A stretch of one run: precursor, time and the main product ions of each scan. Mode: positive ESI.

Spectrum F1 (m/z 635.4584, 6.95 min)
337.2071 : 72
338.2097 : 15
339.2097 : 2
355.2179 : 100
356.2209 : 21
357.2234 : 2
359.2113 : 1
373.2297 : 1
635.4589 : 5

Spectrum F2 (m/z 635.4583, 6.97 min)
337.2073 : 73
338.2106 : 15
339.2069 : 2
351.1847 : 1
355.2176 : 100
356.2205 : 20
357.2223 : 3
359.2121 : 1
373.2237 : 1
635.4594 : 5

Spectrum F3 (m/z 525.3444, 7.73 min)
379.2531 : 5
467.3519 : 11
525.3438 : 100

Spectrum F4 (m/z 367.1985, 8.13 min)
115.9796 : 5
155.0406 : 5
186.9984 : 5
227.0593 : 5
249.0795 : 5
267.0923 : 5
341.1660 : 8
367.1989 : 100

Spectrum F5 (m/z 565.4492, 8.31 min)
81.0716 : 1
293.2114 : 12
294.2148 : 3
295.2274 : 12
296.2338 : 2
562.5008 : 1
563.3758 : 2
563.4353 : 1
565.4496 : 100

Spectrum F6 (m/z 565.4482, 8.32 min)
293.2134 : 13
294.2155 : 2
295.2294 : 12
296.2341 : 2
563.3826 : 2
563.4375 : 2
565.4496 : 100

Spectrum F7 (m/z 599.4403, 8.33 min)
95.0877 : 2
109.1040 : 2
149.1357 : 2
217.1998 : 3
235.2090 : 3
243.2152 : 2
261.2254 : 4
279.2355 : 17
280.2404 : 2
297.2454 : 5
319.1977 : 20
320.2043 : 4
325.2232 : 1
337.2088 : 100
338.2134 : 20
339.2138 : 2
355.2202 : 14
356.2212 : 3

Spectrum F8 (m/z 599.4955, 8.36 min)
81.0715 : 2
109.1025 : 3
135.1188 : 3
137.1348 : 3
151.1495 : 3
217.1978 : 4
235.2074 : 5
261.2244 : 7
279.2356 : 27
280.2419 : 5
297.2410 : 3
319.2000 : 20
320.2006 : 3
337.2090 : 100
338.2130 : 22
339.2131 : 3
355.2207 : 13
356.2206 : 3

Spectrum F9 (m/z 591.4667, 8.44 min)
293.2113 : 12
294.2171 : 3
321.2449 : 10
322.2465 : 4
589.3866 : 1
591.4664 : 100

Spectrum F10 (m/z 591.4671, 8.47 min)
293.2125 : 12
294.2165 : 2
321.2026 : 1
321.2435 : 9
322.2454 : 3
329.2199 : 1
460.2399 : 1
505.2355 : 1
506.2408 : 1
533.2620 : 9
534.2317 : 1
534.2711 : 1
535.2670 : 1
564.2435 : 1
565.2929 : 1
589.3605 : 1
589.4391 : 1
591.4664 : 100

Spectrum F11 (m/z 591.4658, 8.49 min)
293.2126 : 12
294.2134 : 3
321.2428 : 10
322.2428 : 2
447.2193 : 1
460.2299 : 2
461.2413 : 2
505.2289 : 1
506.2324 : 1
533.2618 : 15
534.2615 : 4
535.2726 : 1
564.2491 : 2
578.2622 : 1
589.4449 : 1
591.4675 : 100

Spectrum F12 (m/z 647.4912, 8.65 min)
333.2450 : 13
334.2462 : 4
337.2402 : 100
338.2413 : 20
339.2442 : 2
647.4923 : 34

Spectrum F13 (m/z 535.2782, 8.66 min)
223.0679 : 2
285.0116 : 2
286.0149 : 1
355.0800 : 1
433.2042 : 2
434.2482 : 1
435.2581 : 3
437.2904 : 1
447.2256 : 3
448.2306 : 1
461.2433 : 1
462.2439 : 1
506.2325 : 2
507.2827 : 9
508.2891 : 3
509.2975 : 1
517.2662 : 1
535.2780 : 100

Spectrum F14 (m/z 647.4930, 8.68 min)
333.2441 : 15
334.2450 : 3
337.2401 : 100
338.2437 : 24
339.2516 : 2
645.4696 : 2
647.4941 : 35

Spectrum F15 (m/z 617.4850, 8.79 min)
87.0438 : 3
290.9308 : 4
319.2294 : 100
320.2322 : 22
321.2446 : 65
322.2503 : 15
331.9616 : 4
393.9790 : 6
413.9770 : 4
455.9959 : 5
476.0045 : 10
477.9948 : 11
540.0134 : 25
558.0266 : 13
614.4386 : 5
615.4684 : 5
615.5901 : 9
617.4850 : 41

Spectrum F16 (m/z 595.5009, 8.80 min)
95.0877 : 23
109.1028 : 25
121.1029 : 12
123.1184 : 18
135.1207 : 13
137.1349 : 16
147.1189 : 15
161.1344 : 15
165.1315 : 11
179.1465 : 16
245.2293 : 12
261.2264 : 29
262.2309 : 10
263.2405 : 14
279.2358 : 100
280.2407 : 30
281.2490 : 15
297.2461 : 10

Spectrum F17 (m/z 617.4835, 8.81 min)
291.9468 : 2
319.2295 : 100
320.2335 : 15
321.2454 : 69
322.2473 : 11
323.2510 : 4
393.9720 : 4
395.9737 : 3
413.9825 : 3
415.9752 : 3
455.9911 : 4
476.0024 : 3
477.9998 : 6
540.0129 : 25
558.0206 : 9
615.5900 : 4
617.4831 : 42

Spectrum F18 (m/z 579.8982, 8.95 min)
87.0461 : 100
135.1212 : 19
145.1030 : 20
279.2355 : 25
397.3784 : 22
559.3782 : 58
559.8766 : 26
560.3860 : 25
577.5000 : 20

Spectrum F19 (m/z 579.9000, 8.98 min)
87.0470 : 100
147.1202 : 13
240.9180 : 13
417.2512 : 13
559.3760 : 24

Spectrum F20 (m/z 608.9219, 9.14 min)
87.0455 : 100
175.1370 : 8
203.1338 : 12
341.1957 : 8
417.2520 : 9
588.3981 : 21
588.8969 : 15
591.3800 : 7
607.3038 : 44
607.3917 : 8

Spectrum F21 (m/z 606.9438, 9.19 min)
87.0453 : 39
117.0942 : 7
203.1339 : 6
307.2303 : 100
308.2356 : 14
321.2453 : 46
322.2458 : 9
547.2835 : 6
588.3961 : 11
603.4071 : 9
604.4249 : 6

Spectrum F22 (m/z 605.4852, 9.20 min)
87.0456 : 3
200.9577 : 1
307.2303 : 18
308.2324 : 2
321.2461 : 11
322.2505 : 2
603.4167 : 2
605.4848 : 100

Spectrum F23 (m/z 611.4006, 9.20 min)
87.0452 : 15
203.1318 : 7
279.2409 : 4
355.0735 : 7
588.4009 : 4
608.2878 : 7
608.4905 : 19
611.3998 : 100

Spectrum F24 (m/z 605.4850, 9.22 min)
87.0459 : 1
307.2303 : 17
308.2339 : 4
321.2461 : 11
322.2495 : 2
603.4093 : 1
605.4855 : 100

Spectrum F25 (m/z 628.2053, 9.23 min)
73.0483 : 9
167.0599 : 10
223.0687 : 46
224.0690 : 11
225.0482 : 23
281.0571 : 9
285.0152 : 32
297.0891 : 9
299.0658 : 49
300.0673 : 12
301.0658 : 9
355.0763 : 100
356.0771 : 42
357.0763 : 18
359.0352 : 24
360.0394 : 9
371.1087 : 22
372.1107 : 10

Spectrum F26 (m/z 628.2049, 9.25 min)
73.0490 : 9
167.0579 : 7
223.0678 : 61
224.0675 : 10
225.0476 : 27
281.0541 : 9
285.0146 : 36
286.0153 : 12
297.0890 : 12
299.0667 : 47
300.0677 : 15
355.0764 : 100
356.0788 : 40
357.0727 : 15
359.0340 : 23
371.1092 : 18
372.1086 : 8
373.0855 : 10

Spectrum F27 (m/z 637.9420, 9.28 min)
87.0458 : 100
117.0919 : 14
158.9655 : 15
175.1352 : 20
203.1353 : 26
226.9577 : 23
341.1975 : 11
390.8630 : 16
399.2482 : 13
617.4213 : 15
617.9196 : 13
635.1585 : 46
636.1647 : 23

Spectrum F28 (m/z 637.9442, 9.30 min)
87.0451 : 100
117.0927 : 11
145.0902 : 9
175.1398 : 7
203.1338 : 18
226.9576 : 10
233.1760 : 8
261.1765 : 8
319.2194 : 9
341.1986 : 8
390.8600 : 9
399.2501 : 10
417.2543 : 7
457.2846 : 6
533.3406 : 9
617.4163 : 15
617.9107 : 8
635.1590 : 15

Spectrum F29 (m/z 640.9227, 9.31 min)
87.0454 : 32
117.0932 : 3
203.1346 : 4
311.3017 : 3
319.2204 : 3
341.1950 : 4
359.2161 : 3
390.8665 : 4
417.2530 : 3
482.8040 : 3
533.3329 : 3
617.4179 : 7
617.9180 : 5
618.4202 : 3
640.9256 : 100

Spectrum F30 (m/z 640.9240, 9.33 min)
87.0456 : 30
203.1321 : 4
283.2628 : 4
322.8800 : 3
341.2053 : 3
359.2098 : 3
417.2573 : 3
533.3311 : 3
591.3869 : 2
617.4202 : 8
617.9219 : 7
618.4091 : 4
618.9206 : 3
640.9231 : 100

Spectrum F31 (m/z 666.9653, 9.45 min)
87.0454 : 100
115.0772 : 13
117.0964 : 12
145.0883 : 18
203.1326 : 42
233.1821 : 12
261.1735 : 11
475.2992 : 12
599.4314 : 40
622.0410 : 12
646.4396 : 19
646.9323 : 19

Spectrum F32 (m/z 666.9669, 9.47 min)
87.0462 : 100
88.0482 : 12
117.0936 : 13
145.0909 : 6
175.1351 : 5
200.1276 : 9
203.1334 : 21
233.1796 : 10
261.1740 : 7
311.3003 : 5
359.1999 : 5
591.3833 : 7
599.4467 : 6
646.4411 : 19
646.9495 : 8
647.4395 : 6
664.5582 : 5
666.9738 : 8

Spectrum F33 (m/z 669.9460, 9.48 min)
87.0461 : 36
200.1282 : 3
203.1338 : 8
226.9575 : 2
321.2421 : 2
341.2029 : 2
361.2434 : 5
362.2391 : 2
373.2452 : 2
399.2440 : 3
417.2575 : 4
475.2911 : 3
599.4435 : 3
640.4128 : 2
646.4471 : 8
646.9360 : 4
647.4415 : 3
669.9446 : 100

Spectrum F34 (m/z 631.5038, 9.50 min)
87.0451 : 2
226.9601 : 2
321.2472 : 50
322.2508 : 10
323.2515 : 4
333.2473 : 100
334.2501 : 24
631.5016 : 44

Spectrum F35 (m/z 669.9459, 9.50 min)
87.0460 : 25
99.0812 : 2
145.0895 : 2
200.1252 : 2
203.1317 : 7
261.1771 : 3
341.2022 : 3
359.2048 : 2
361.2477 : 6
373.2419 : 3
417.2502 : 3
475.3028 : 3
533.3413 : 2
591.3676 : 2
599.4339 : 2
646.4417 : 8
646.9430 : 4
669.9440 : 100

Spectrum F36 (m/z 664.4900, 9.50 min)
87.0464 : 100
117.0946 : 10
145.0892 : 10
175.1379 : 17
200.1267 : 12
203.1336 : 20
233.1796 : 6
341.2065 : 6
515.3371 : 7
591.3804 : 6
646.4347 : 14
646.9504 : 7

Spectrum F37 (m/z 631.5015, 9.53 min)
225.0506 : 2
226.9557 : 3
321.2469 : 48
322.2489 : 10
333.2467 : 100
334.2508 : 21
335.2512 : 2
355.0789 : 5
631.5059 : 43

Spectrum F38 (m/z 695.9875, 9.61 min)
87.0461 : 100
88.0478 : 7
145.0884 : 8
158.9678 : 12
175.1362 : 11
203.1321 : 23
204.1359 : 10
216.9284 : 7
226.9552 : 6
341.2021 : 7
399.2423 : 9
417.2537 : 14
675.4588 : 9
675.9548 : 7
692.4745 : 9
693.4698 : 8

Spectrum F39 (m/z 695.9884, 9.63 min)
87.0463 : 100
88.0484 : 7
117.0928 : 8
175.1360 : 8
203.1327 : 13
204.1355 : 5
226.9545 : 4
229.1516 : 5
233.1827 : 5
261.1753 : 6
341.2018 : 5
359.2152 : 5
371.2479 : 4
475.3006 : 5
649.4259 : 5
675.4626 : 9
675.9650 : 9
676.4589 : 6

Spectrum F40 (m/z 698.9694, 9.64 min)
81.0317 : 2
87.0463 : 35
117.0923 : 2
184.0768 : 3
200.1262 : 3
203.1317 : 7
226.9582 : 3
255.1647 : 2
261.1741 : 3
400.2523 : 2
417.2633 : 3
457.2852 : 2
631.5053 : 3
649.4287 : 3
675.4648 : 4
675.9636 : 4
676.9590 : 2
698.9679 : 100

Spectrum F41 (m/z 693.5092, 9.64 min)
87.0240 : 5
87.0465 : 100
117.0935 : 9
145.0886 : 21
157.1269 : 5
175.1356 : 10
203.1319 : 31
233.1796 : 10
261.1779 : 16
262.1785 : 5
341.1978 : 6
417.2541 : 7
475.2879 : 8
591.3829 : 7
649.4279 : 5
675.4634 : 14
690.4669 : 5
691.4671 : 13

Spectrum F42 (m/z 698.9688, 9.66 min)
87.0460 : 31
88.0500 : 3
117.0948 : 2
200.1262 : 2
203.1327 : 8
226.9563 : 3
261.1763 : 4
341.2009 : 3
359.2118 : 2
417.2558 : 3
457.2856 : 2
475.3019 : 4
533.3478 : 4
631.5010 : 3
675.4642 : 9
675.9632 : 5
676.4697 : 3
698.9671 : 100

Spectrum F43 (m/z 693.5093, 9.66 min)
87.0461 : 100
88.0506 : 7
99.0819 : 6
115.0780 : 8
117.0945 : 9
157.1242 : 6
200.1256 : 9
203.1317 : 25
216.9307 : 7
226.9572 : 10
233.1791 : 9
261.1752 : 10
417.2574 : 6
457.2888 : 9
573.3790 : 7
649.4310 : 8
675.4639 : 9
691.4743 : 20

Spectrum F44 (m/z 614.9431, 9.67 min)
87.0460 : 47
99.0835 : 26
115.0801 : 25
157.1267 : 92
158.1310 : 23
594.4153 : 37
595.4247 : 24
611.4066 : 70
611.8976 : 100
612.4028 : 40

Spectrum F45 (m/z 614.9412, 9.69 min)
99.0832 : 46
157.1267 : 87
158.1296 : 33
216.9270 : 22
295.2031 : 23
353.2407 : 26
481.2750 : 33
594.4201 : 44
611.3960 : 69
611.9013 : 100
612.4077 : 48

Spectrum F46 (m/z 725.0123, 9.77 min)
87.0467 : 100
88.0489 : 8
117.0931 : 19
145.0880 : 10
157.1257 : 6
175.1361 : 6
200.1251 : 10
203.1336 : 25
233.1832 : 9
261.1747 : 13
313.2050 : 5
319.2195 : 9
399.2453 : 8
457.2907 : 5
467.3156 : 5
704.4903 : 13
704.9883 : 7
707.4721 : 6

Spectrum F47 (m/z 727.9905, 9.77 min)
81.0336 : 2
87.0461 : 29
99.0817 : 2
145.0877 : 5
203.1324 : 12
229.1480 : 3
261.1743 : 5
341.2007 : 3
515.3340 : 3
685.4455 : 2
704.4852 : 4
704.9977 : 6
724.8317 : 12
725.1677 : 16
725.5079 : 12
725.8426 : 9
726.1776 : 6
727.9891 : 100

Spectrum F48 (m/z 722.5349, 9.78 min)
87.0461 : 100
101.0994 : 6
117.0936 : 20
145.0894 : 17
157.1257 : 7
175.1396 : 14
176.1380 : 7
200.1274 : 15
203.1322 : 45
204.1384 : 9
233.1792 : 15
261.1736 : 18
319.2169 : 7
341.1964 : 10
417.2581 : 9
533.3387 : 8
704.4896 : 8
704.9992 : 6

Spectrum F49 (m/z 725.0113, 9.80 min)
87.0465 : 100
88.0493 : 5
99.0835 : 7
115.0797 : 6
117.0939 : 15
145.0902 : 10
175.1372 : 8
200.1274 : 10
203.1332 : 34
204.1338 : 7
233.1815 : 6
261.1755 : 12
319.2221 : 6
417.2546 : 11
475.2974 : 7
704.4921 : 16
704.9796 : 8
705.4890 : 5

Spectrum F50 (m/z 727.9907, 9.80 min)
87.0464 : 27
145.0893 : 3
200.1270 : 3
203.1340 : 5
255.1614 : 2
261.1773 : 3
341.2010 : 3
417.2502 : 2
475.2994 : 2
533.3441 : 2
704.4802 : 4
704.9847 : 3
724.8312 : 4
725.1622 : 7
725.4997 : 6
725.8405 : 3
726.1780 : 3
727.9907 : 100

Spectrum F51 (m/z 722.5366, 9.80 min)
81.0332 : 8
87.0461 : 100
88.0499 : 7
117.0933 : 16
145.0902 : 12
157.1260 : 7
175.1354 : 9
200.1253 : 7
203.1334 : 31
233.1836 : 10
261.1769 : 19
319.2189 : 8
341.2001 : 6
359.2157 : 6
409.2805 : 5
533.3408 : 9
591.3779 : 6
707.4778 : 9

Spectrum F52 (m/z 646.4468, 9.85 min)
157.1276 : 20
206.1489 : 5
487.3441 : 6
623.9463 : 9
643.4598 : 5
646.4439 : 100

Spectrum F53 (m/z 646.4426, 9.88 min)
100.0876 : 3
157.1263 : 9
158.1289 : 3
158.9689 : 3
215.1723 : 4
226.9598 : 4
295.2037 : 3
429.3009 : 3
623.4466 : 8
623.9402 : 4
624.4421 : 3
646.4453 : 100

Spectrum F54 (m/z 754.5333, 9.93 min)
81.0318 : 5
87.0459 : 100
117.0951 : 18
145.0902 : 11
157.1243 : 5
175.1349 : 18
200.1249 : 11
203.1338 : 27
226.9570 : 12
233.1802 : 6
261.1776 : 11
359.2112 : 6
417.2480 : 7
649.4183 : 7
733.5040 : 7
734.0087 : 5

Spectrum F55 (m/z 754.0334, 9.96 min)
81.0326 : 5
87.0461 : 100
88.0489 : 7
99.0821 : 5
115.0773 : 5
117.0937 : 14
145.0884 : 8
175.1373 : 11
200.1264 : 9
203.1324 : 36
204.1378 : 5
233.1829 : 8
261.1768 : 12
341.1975 : 5
475.3029 : 6
649.4256 : 6
733.5062 : 9
734.0124 : 7

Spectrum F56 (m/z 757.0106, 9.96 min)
87.0462 : 33
88.0498 : 2
117.0954 : 2
145.0899 : 3
200.1277 : 6
203.1327 : 9
226.9586 : 2
261.1751 : 5
319.2159 : 2
341.2034 : 4
399.2474 : 3
417.2523 : 4
591.3796 : 2
707.4678 : 2
733.5053 : 3
734.0023 : 3
754.5364 : 2
757.0126 : 100

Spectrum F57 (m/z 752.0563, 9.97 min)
81.0347 : 7
87.0462 : 100
115.0784 : 6
117.0932 : 22
145.0887 : 13
157.1284 : 6
175.1370 : 8
200.1247 : 10
203.1326 : 39
229.1487 : 8
233.1813 : 7
261.1765 : 17
341.2019 : 12
475.3011 : 6
591.3824 : 10
733.4966 : 10
748.5009 : 7
749.4913 : 6

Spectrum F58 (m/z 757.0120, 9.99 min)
81.0331 : 2
87.0460 : 27
145.0894 : 2
200.1282 : 5
203.1330 : 10
226.9550 : 2
229.1487 : 2
261.1782 : 2
341.2037 : 3
359.2108 : 3
417.2544 : 3
475.2949 : 2
533.3401 : 3
591.3864 : 2
707.4639 : 2
733.5089 : 3
734.0082 : 4
757.0113 : 100

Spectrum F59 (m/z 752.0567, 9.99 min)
87.0461 : 100
99.0823 : 7
101.0996 : 5
117.0938 : 10
145.0899 : 8
203.1316 : 32
226.9587 : 5
233.1809 : 11
261.1764 : 9
291.2241 : 4
319.2185 : 4
341.1981 : 7
342.2094 : 4
359.2165 : 4
417.2563 : 7
475.2969 : 10
733.4957 : 7
748.5026 : 5

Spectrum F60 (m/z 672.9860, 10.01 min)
87.0463 : 23
90.9788 : 12
99.0831 : 13
157.1287 : 20
216.9319 : 12
362.8370 : 11
646.4440 : 14
652.4824 : 20
652.9591 : 13
669.4409 : 57
669.9487 : 100
670.4485 : 49

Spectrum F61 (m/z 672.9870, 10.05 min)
115.0795 : 22
157.1279 : 79
175.1384 : 15
215.1662 : 20
352.8375 : 20
631.4128 : 14
646.4396 : 20
652.4551 : 19
652.9590 : 25
653.4837 : 14
669.4478 : 100
669.9449 : 91
670.4468 : 57
670.9536 : 15
671.4637 : 21

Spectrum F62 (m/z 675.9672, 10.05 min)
87.0454 : 5
157.1284 : 12
158.1305 : 4
158.9679 : 5
215.1693 : 6
226.9555 : 4
429.2920 : 4
652.4620 : 7
653.4689 : 6
675.9670 : 100

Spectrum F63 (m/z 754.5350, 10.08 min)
87.0468 : 100
117.0936 : 15
139.0779 : 9
145.0915 : 12
157.1268 : 11
200.1252 : 11
203.1330 : 27
204.1390 : 9
216.9301 : 14
261.1712 : 12
319.2147 : 9
399.2435 : 9

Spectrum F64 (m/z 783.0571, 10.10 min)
81.0320 : 6
87.0459 : 100
99.0826 : 6
117.0955 : 9
145.0921 : 10
175.1387 : 7
200.1252 : 6
203.1298 : 26
216.9277 : 4
226.9597 : 9
233.1806 : 8
261.1764 : 14
319.2190 : 7
417.2553 : 4
762.5335 : 6
779.5275 : 6
780.5458 : 5
783.0549 : 5

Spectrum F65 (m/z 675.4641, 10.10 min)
87.0470 : 5
99.0832 : 8
115.0786 : 4
157.1262 : 18
429.2924 : 4
652.4646 : 6
652.9662 : 8
675.4609 : 100

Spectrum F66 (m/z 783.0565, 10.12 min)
87.0464 : 100
99.0825 : 6
117.0929 : 16
145.0888 : 14
175.1365 : 10
200.1276 : 12
203.1325 : 38
226.9568 : 5
229.1485 : 5
233.1803 : 9
261.1765 : 13
319.2176 : 5
341.2029 : 6
417.2557 : 6
591.3833 : 5
649.4279 : 6
762.5261 : 7
779.5414 : 5

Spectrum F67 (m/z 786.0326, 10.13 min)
81.0331 : 4
87.0464 : 26
145.0897 : 3
200.1268 : 6
203.1335 : 9
229.1478 : 3
255.1628 : 2
261.1751 : 4
319.2185 : 3
417.2539 : 3
475.2971 : 2
533.3418 : 2
649.4258 : 3
762.5250 : 3
783.0577 : 2
783.5652 : 3
784.2264 : 2
786.0347 : 100

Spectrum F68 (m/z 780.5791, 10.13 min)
87.0463 : 100
88.0505 : 10
117.0935 : 19
145.0898 : 11
157.1259 : 10
175.1358 : 9
200.1264 : 11
203.1328 : 35
204.1374 : 5
229.1482 : 5
233.1830 : 10
261.1781 : 16
319.2179 : 6
417.2561 : 5
475.2959 : 5
591.3886 : 4
762.5436 : 6
765.5181 : 4

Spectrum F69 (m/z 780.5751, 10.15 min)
81.0331 : 4
87.0466 : 100
88.0505 : 5
117.0946 : 14
145.0895 : 9
157.1255 : 5
175.1377 : 11
200.1262 : 10
203.1339 : 33
204.1363 : 6
229.1487 : 6
261.1760 : 12
319.2202 : 7
341.1996 : 6
475.3099 : 5
533.3441 : 5
591.3823 : 4
762.5339 : 8

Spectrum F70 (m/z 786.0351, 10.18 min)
81.0347 : 3
87.0468 : 31
145.0889 : 3
157.1263 : 3
200.1282 : 3
203.1311 : 9
226.9548 : 2
261.1760 : 5
319.2207 : 2
359.2097 : 2
417.2529 : 3
591.3844 : 2
762.5364 : 3
763.0316 : 3
763.5318 : 2
783.0557 : 2
783.5596 : 5
786.0341 : 100

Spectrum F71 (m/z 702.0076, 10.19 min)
99.0842 : 24
157.1268 : 49
158.9690 : 20
215.1704 : 30
216.9272 : 16
226.9584 : 100
264.2730 : 13
698.4668 : 83
698.9635 : 91
699.3958 : 13
699.4733 : 71
699.9738 : 19

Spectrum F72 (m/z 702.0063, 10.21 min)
87.0455 : 10
99.0827 : 13
101.1016 : 10
117.0962 : 18
157.1258 : 82
158.1304 : 12
158.9680 : 18
215.1699 : 18
226.9557 : 59
362.9370 : 15
429.2940 : 18
669.4563 : 12
681.4861 : 17
698.4679 : 100
698.9717 : 87
699.4772 : 44
699.9800 : 22
700.4852 : 11

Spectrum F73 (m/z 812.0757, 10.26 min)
87.0459 : 100
117.0938 : 6
145.0906 : 11
200.1273 : 9
203.1336 : 27
204.1385 : 4
229.1448 : 7
233.1813 : 8
261.1757 : 10
319.2215 : 7
341.2019 : 4
359.2137 : 8
417.2577 : 5
591.3825 : 4
765.5257 : 6
791.5524 : 8
808.5496 : 4
812.0728 : 4

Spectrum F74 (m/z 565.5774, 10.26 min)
90.9791 : 8
158.9686 : 24
226.9555 : 26
281.3035 : 14
282.2875 : 100
283.2901 : 25
298.2813 : 4
299.3108 : 28
309.3339 : 13
310.3179 : 76
311.3204 : 23
327.3448 : 22
429.3423 : 11
516.3243 : 5
562.3339 : 12
563.3436 : 5
563.3954 : 11
565.5821 : 10

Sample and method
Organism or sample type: Mus musculus
Instrument: maXis
Preparation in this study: C18 reversed-phase UHPLC, Bruker maXis Impact QTOF, positive polarity LC-MS/MS.
Study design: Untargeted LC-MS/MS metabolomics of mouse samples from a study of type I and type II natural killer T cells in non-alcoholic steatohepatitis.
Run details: method: C18 reversed-phase UHPLC, positive mode, maXis Impact
Project: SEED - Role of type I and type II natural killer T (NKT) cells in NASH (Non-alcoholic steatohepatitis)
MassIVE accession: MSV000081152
